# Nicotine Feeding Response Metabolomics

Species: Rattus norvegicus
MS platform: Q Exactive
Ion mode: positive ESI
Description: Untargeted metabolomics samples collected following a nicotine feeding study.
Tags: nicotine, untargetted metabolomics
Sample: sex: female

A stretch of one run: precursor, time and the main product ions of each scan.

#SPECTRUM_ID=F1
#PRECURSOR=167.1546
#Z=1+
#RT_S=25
m/z (Th)	Relative intensity
84.9599	999
102.9704	279
120.9811	163
125.9866	70
128.0196	35
143.9971	101
167.1545	282

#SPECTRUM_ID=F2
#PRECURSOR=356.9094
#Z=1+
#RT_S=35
m/z (Th)	Relative intensity
90.9767	999
106.9507	34
220.9347	686
288.9221	287

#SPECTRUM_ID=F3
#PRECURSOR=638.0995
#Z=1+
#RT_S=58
m/z (Th)	Relative intensity
88.0396	32
132.0659	309
160.0606	999
161.0637	63
247.0926	43
293.0981	657
294.1011	78
347.0177	35

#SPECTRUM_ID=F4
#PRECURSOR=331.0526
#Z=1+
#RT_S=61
m/z (Th)	Relative intensity
56.9653	245
125.1077	112
164.0231	110
181.0650	100
199.0760	226
217.0862	113
225.0548	532
243.0654	665
261.0759	140
269.0447	290
287.0552	922
288.0584	90
305.0658	311
331.0558	999

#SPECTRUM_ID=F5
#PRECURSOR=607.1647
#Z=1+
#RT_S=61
m/z (Th)	Relative intensity
160.0606	132
182.0425	31
255.0464	41
293.0979	139
315.0667	464
315.0805	999
316.0680	150
316.0865	105
317.0666	35

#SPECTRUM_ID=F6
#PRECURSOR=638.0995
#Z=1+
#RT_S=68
m/z (Th)	Relative intensity
132.0659	315
160.0606	999
161.0639	83
247.0927	33
293.0982	833
294.1015	83

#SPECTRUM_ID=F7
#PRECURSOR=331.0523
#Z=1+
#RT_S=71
m/z (Th)	Relative intensity
56.9653	256
125.1076	94
181.0651	101
199.0759	235
217.0862	91
225.0547	544
243.0654	657
261.0758	174
266.0813	84
269.0445	352
287.0551	999
288.0589	95
305.0657	343
331.0522	458

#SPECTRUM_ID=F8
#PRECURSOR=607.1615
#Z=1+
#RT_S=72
m/z (Th)	Relative intensity
132.0660	45
160.0606	125
182.0429	31
257.0743	30
271.0772	35
293.0980	117
315.0666	489
315.0804	999
316.0677	160
316.0871	104
317.0653	42

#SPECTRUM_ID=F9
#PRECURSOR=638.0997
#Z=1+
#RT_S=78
m/z (Th)	Relative intensity
132.0659	350
160.0606	999
161.0638	64
247.0929	30
293.0981	618
294.1017	78

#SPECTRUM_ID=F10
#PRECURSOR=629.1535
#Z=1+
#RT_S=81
m/z (Th)	Relative intensity
132.0660	78
160.0607	205
204.0248	74
279.0568	40
293.0982	147
315.0802	208
337.0626	999
338.0668	117

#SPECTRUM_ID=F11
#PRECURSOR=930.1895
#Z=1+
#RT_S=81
m/z (Th)	Relative intensity
132.0659	195
160.0606	780
161.0639	59
293.0982	999
294.1017	86

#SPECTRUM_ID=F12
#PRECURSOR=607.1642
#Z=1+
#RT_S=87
m/z (Th)	Relative intensity
132.0658	30
160.0607	205
182.0427	38
255.0467	42
293.0974	110
315.0668	517
315.0807	999
316.0681	148
316.0864	110
317.0654	40

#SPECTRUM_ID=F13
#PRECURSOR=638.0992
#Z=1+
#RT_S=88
m/z (Th)	Relative intensity
86.0602	35
88.0395	30
132.0659	345
160.0607	999
161.0641	63
247.0926	31
293.0981	714
294.1014	72

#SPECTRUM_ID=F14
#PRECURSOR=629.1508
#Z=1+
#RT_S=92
m/z (Th)	Relative intensity
132.0658	44
160.0606	135
204.0249	45
279.0564	35
293.0984	127
315.0797	173
337.0625	999
338.0658	140

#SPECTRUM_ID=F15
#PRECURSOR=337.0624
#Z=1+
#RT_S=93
m/z (Th)	Relative intensity
132.0038	143
138.0532	69
175.0459	59
203.0771	124
204.0249	249
217.0567	53
221.0880	46
231.0564	54
233.0515	64
279.0563	169
289.0612	110
317.0562	440
318.0600	62
337.0629	999

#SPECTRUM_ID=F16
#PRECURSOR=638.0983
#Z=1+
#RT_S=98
m/z (Th)	Relative intensity
132.0659	315
160.0606	999
161.0636	51
247.0931	30
293.0983	587
294.1014	87
347.0180	34

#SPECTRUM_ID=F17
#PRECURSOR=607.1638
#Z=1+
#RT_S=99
m/z (Th)	Relative intensity
132.0662	43
160.0607	147
182.0425	58
293.0984	102
315.0668	429
315.0807	999
316.0681	151
316.0860	110

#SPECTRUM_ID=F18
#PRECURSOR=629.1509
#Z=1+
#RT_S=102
m/z (Th)	Relative intensity
160.0605	97
203.0774	33
204.0249	50
279.0566	42
293.0986	44
315.0802	193
337.0624	999
338.0663	115

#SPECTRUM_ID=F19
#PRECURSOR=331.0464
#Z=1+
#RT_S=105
m/z (Th)	Relative intensity
56.9653	270
125.1076	90
164.0233	122
181.0651	85
199.0760	254
217.0862	105
225.0548	541
243.0655	578
261.0758	165
269.0446	336
287.0553	999
288.0586	118
305.0659	370
331.0461	397

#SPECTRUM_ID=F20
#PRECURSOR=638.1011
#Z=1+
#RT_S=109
m/z (Th)	Relative intensity
132.0659	308
160.0606	999
161.0639	59
247.0930	37
293.0981	668
294.1020	91
347.0175	41

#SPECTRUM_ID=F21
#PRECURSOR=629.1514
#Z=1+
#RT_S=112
m/z (Th)	Relative intensity
160.0606	88
203.0777	32
204.0247	56
279.0568	33
293.0978	68
315.0804	146
337.0625	999
338.0656	127

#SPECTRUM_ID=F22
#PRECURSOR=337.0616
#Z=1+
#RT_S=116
m/z (Th)	Relative intensity
132.0037	149
138.0532	42
175.0459	48
178.0093	38
203.0771	93
204.0248	221
233.0512	51
265.0654	43
267.0459	44
279.0568	193
289.0614	89
317.0561	318
318.0607	46
337.0628	999

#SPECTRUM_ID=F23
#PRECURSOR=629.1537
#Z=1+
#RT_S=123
m/z (Th)	Relative intensity
160.0606	90
204.0248	57
279.0566	33
293.0986	62
315.0804	180
337.0624	999
338.0662	133

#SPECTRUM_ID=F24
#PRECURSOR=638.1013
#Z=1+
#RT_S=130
m/z (Th)	Relative intensity
114.0552	34
132.0660	304
160.0606	999
161.0640	63
247.0930	45
293.0981	720
294.1012	87
347.0181	57

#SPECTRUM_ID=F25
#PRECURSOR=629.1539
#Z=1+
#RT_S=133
m/z (Th)	Relative intensity
132.0659	34
160.0605	71
203.0771	34
204.0247	67
247.0664	33
279.0567	37
293.0975	62
315.0801	171
337.0622	999
338.0662	119

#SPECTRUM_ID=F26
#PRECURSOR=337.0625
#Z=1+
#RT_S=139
m/z (Th)	Relative intensity
132.0036	116
138.0529	54
175.0459	58
203.0773	123
204.0247	279
215.0874	49
217.0568	52
221.0878	56
247.0673	50
265.0650	58
279.0566	134
289.0612	76
317.0560	290
337.0627	999

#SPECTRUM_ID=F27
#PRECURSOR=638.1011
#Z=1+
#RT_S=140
m/z (Th)	Relative intensity
132.0659	319
160.0607	999
161.0642	50
247.0923	47
293.0982	634
294.1019	49
347.0179	65

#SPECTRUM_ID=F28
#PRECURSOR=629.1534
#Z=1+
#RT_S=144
m/z (Th)	Relative intensity
160.0606	82
204.0251	45
279.0569	32
293.0986	56
315.0804	193
337.0625	999
338.0657	147

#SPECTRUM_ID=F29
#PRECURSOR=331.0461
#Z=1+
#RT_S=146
m/z (Th)	Relative intensity
56.9653	223
164.0232	87
181.0648	85
199.0759	204
217.0860	110
225.0548	480
243.0654	658
261.0759	173
269.0446	327
287.0552	999
288.0591	80
305.0657	338
310.0710	104
331.0467	361

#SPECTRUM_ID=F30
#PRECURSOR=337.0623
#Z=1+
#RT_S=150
m/z (Th)	Relative intensity
132.0034	104
138.0532	46
175.0461	59
203.0774	119
204.0250	212
215.0876	46
217.0564	47
221.0879	51
247.0675	50
279.0568	141
289.0615	45
317.0560	228
318.0606	56
337.0628	999

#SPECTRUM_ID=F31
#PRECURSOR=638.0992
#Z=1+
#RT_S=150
m/z (Th)	Relative intensity
114.0552	32
132.0659	314
160.0606	999
161.0641	66
293.0981	727
294.1020	70
347.0179	61

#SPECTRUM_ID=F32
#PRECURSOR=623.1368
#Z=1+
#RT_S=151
m/z (Th)	Relative intensity
127.9092	38
225.0551	93
243.0656	132
261.0760	57
269.0448	76
287.0554	360
288.0580	61
305.0659	180
331.0451	999
332.0483	79
347.7606	44
349.0542	62
507.0181	46
511.8661	41

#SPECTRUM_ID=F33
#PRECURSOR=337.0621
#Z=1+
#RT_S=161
m/z (Th)	Relative intensity
132.0037	120
138.0531	48
175.0463	52
178.0093	46
203.0772	134
204.0247	230
217.0562	41
221.0878	46
233.0514	43
247.0670	59
279.0568	159
289.0613	49
317.0559	178
337.0627	999

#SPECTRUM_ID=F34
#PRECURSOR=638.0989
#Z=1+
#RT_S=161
m/z (Th)	Relative intensity
132.0659	312
160.0606	999
161.0642	48
193.9439	31
271.9081	36
293.0981	751
294.1018	44
347.0179	71

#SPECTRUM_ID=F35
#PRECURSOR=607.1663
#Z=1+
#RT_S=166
m/z (Th)	Relative intensity
108.9569	50
115.1261	48
160.0607	138
293.0984	70
312.6982	61
315.0668	371
315.0824	999
316.0682	118
316.0850	121
341.3445	60
373.1646	59
389.1719	72

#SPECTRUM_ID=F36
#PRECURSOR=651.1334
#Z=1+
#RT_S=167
m/z (Th)	Relative intensity
64.9478	41
76.0450	48
80.0912	44
98.8660	43
302.7708	46
315.0802	999
316.0832	115
340.6959	47
352.7129	47
359.0454	347
360.0475	81
447.9696	43
450.6938	47
485.6911	53

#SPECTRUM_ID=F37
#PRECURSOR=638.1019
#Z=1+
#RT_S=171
m/z (Th)	Relative intensity
88.0395	33
132.0658	280
160.0606	999
161.0641	67
247.0928	50
293.0980	531
294.1016	79
347.0188	55

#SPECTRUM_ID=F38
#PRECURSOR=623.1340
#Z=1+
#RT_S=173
m/z (Th)	Relative intensity
198.8020	77
225.0550	229
243.0658	203
269.0453	107
287.0552	534
305.0657	151
314.8436	87
331.0449	999
332.0482	177
430.9145	78
445.1938	86
504.0807	88
547.6389	77
576.4515	84

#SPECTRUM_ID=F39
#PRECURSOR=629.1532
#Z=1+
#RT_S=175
m/z (Th)	Relative intensity
204.0248	74
279.0565	40
315.0803	166
337.0623	999
338.0657	121

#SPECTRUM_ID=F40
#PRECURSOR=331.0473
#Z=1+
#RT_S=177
m/z (Th)	Relative intensity
56.9653	343
125.1076	163
164.0233	147
181.0650	76
199.0758	317
217.0863	120
225.0549	526
243.0655	726
261.0759	201
269.0449	319
287.0552	999
288.0595	143
305.0657	512
310.0716	76

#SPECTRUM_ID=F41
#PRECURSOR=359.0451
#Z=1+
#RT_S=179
m/z (Th)	Relative intensity
62.9822	114
78.0599	69
98.9482	65
118.9751	71
199.9909	108
204.0250	102
257.0486	113
269.0489	470
276.1803	88
281.0318	92
287.0591	97
301.0399	80
339.0380	196
359.0451	999

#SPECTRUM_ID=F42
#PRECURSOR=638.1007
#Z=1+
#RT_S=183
m/z (Th)	Relative intensity
132.0658	256
160.0607	999
161.0641	66
293.0983	561
294.1012	83
347.0178	56
379.2064	34
544.6423	34
605.9955	34
609.5350	35

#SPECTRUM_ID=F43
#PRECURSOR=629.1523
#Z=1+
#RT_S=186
m/z (Th)	Relative intensity
132.0658	35
160.0608	47
204.0247	61
293.0988	49
315.0802	159
337.0624	999
338.0660	103

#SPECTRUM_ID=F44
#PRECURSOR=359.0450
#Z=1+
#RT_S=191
m/z (Th)	Relative intensity
62.9822	100
146.0190	70
166.1666	60
199.9913	143
204.0248	82
255.0336	96
259.9873	70
269.0485	535
287.0596	86
301.0380	74
339.0380	194
345.7758	68
352.7244	68
359.0451	999

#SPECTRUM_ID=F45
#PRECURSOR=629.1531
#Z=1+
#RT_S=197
m/z (Th)	Relative intensity
203.0778	33
204.0249	69
247.0674	36
279.0570	33
315.0800	179
337.0624	999
338.0663	116

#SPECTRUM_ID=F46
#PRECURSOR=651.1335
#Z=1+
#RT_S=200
m/z (Th)	Relative intensity
91.8910	55
149.8754	35
182.0426	40
251.8056	35
254.0709	32
269.0486	56
287.0601	34
315.0800	999
316.0834	164
359.0449	313
360.0466	50
368.4066	35

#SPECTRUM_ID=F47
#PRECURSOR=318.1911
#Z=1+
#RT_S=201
m/z (Th)	Relative intensity
53.9646	44
56.0102	39
90.9767	43
125.0601	61
127.8726	49
193.9156	51
213.1004	64
231.1105	361
232.0947	195
257.1262	220
277.1163	65
301.1161	999

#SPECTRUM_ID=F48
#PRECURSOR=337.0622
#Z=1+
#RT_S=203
m/z (Th)	Relative intensity
132.0035	105
138.0530	40
160.0350	30
175.0457	45
178.0093	32
203.0771	76
204.0247	248
217.0561	44
221.0878	46
233.0509	57
247.0672	55
279.0566	150
317.0565	75
337.0626	999

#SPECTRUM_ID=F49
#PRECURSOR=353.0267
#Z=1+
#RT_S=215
m/z (Th)	Relative intensity
58.0657	62
89.0440	54
96.9575	101
105.1384	64
134.9985	91
167.9949	78
183.9903	99
186.0055	76
193.8963	64
239.0688	62
265.0480	143
309.0372	124
317.0568	124
353.0266	999

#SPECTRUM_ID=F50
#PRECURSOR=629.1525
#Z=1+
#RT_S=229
m/z (Th)	Relative intensity
203.0775	42
204.0249	79
279.0566	50
315.0801	189
337.0624	999
338.0662	114

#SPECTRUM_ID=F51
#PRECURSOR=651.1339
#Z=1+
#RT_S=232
m/z (Th)	Relative intensity
269.0483	46
315.0800	999
316.0849	98
353.0273	116
359.0455	350
360.0488	31

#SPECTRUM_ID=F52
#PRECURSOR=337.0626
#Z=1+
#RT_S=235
m/z (Th)	Relative intensity
132.0036	132
138.0532	58
146.0193	43
175.0457	56
178.0090	44
203.0770	100
204.0247	253
217.0566	45
221.0873	71
233.0513	42
247.0666	52
261.0461	37
279.0565	149
337.0625	999

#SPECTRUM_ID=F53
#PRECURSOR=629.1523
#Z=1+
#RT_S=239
m/z (Th)	Relative intensity
204.0250	46
279.0570	66
315.0798	222
337.0625	999
338.0669	133

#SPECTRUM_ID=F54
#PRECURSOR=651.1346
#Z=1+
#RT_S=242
m/z (Th)	Relative intensity
269.0489	46
287.0587	37
315.0803	999
316.0833	142
359.0452	346
360.0479	32

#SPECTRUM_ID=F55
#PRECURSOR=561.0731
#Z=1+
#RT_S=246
m/z (Th)	Relative intensity
132.0035	48
189.9369	40
195.1492	37
204.0248	120
264.7687	45
300.8511	37
315.0797	89
337.0621	999
338.0652	97
359.0439	140
361.0208	57
392.7576	37
444.2795	41
548.3272	38

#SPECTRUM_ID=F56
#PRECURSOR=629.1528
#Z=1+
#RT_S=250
m/z (Th)	Relative intensity
204.0249	41
315.0797	171
337.0624	999
338.0667	113

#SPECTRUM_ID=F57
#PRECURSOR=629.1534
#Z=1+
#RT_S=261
m/z (Th)	Relative intensity
91.8904	78
204.0249	70
233.0507	37
279.0572	62
315.0802	167
337.0624	999
338.0656	170
368.9699	37
411.8380	33
507.8440	31

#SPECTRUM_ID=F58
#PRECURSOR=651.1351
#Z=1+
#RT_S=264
m/z (Th)	Relative intensity
181.9204	41
210.2336	42
269.0489	44
295.0549	41
315.0802	999
316.0834	116
359.0448	422
360.0465	52
403.8664	49
412.4326	39
461.7936	43
473.4444	40
573.4639	46
578.6373	46

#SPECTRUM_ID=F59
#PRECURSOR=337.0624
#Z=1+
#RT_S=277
m/z (Th)	Relative intensity
132.0035	122
138.0530	46
146.0193	30
164.0296	31
175.0459	48
178.0091	56
203.0772	128
204.0247	254
217.0565	50
221.0872	52
233.0512	51
247.0665	63
279.0564	145
337.0624	999

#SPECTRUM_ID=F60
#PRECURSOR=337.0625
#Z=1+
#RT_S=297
m/z (Th)	Relative intensity
80.9481	49
132.0036	129
138.0531	51
146.0192	41
175.0460	41
178.0091	58
203.0774	104
204.0248	183
221.0879	51
233.0513	58
247.0666	46
265.0645	48
279.0562	136
337.0624	999
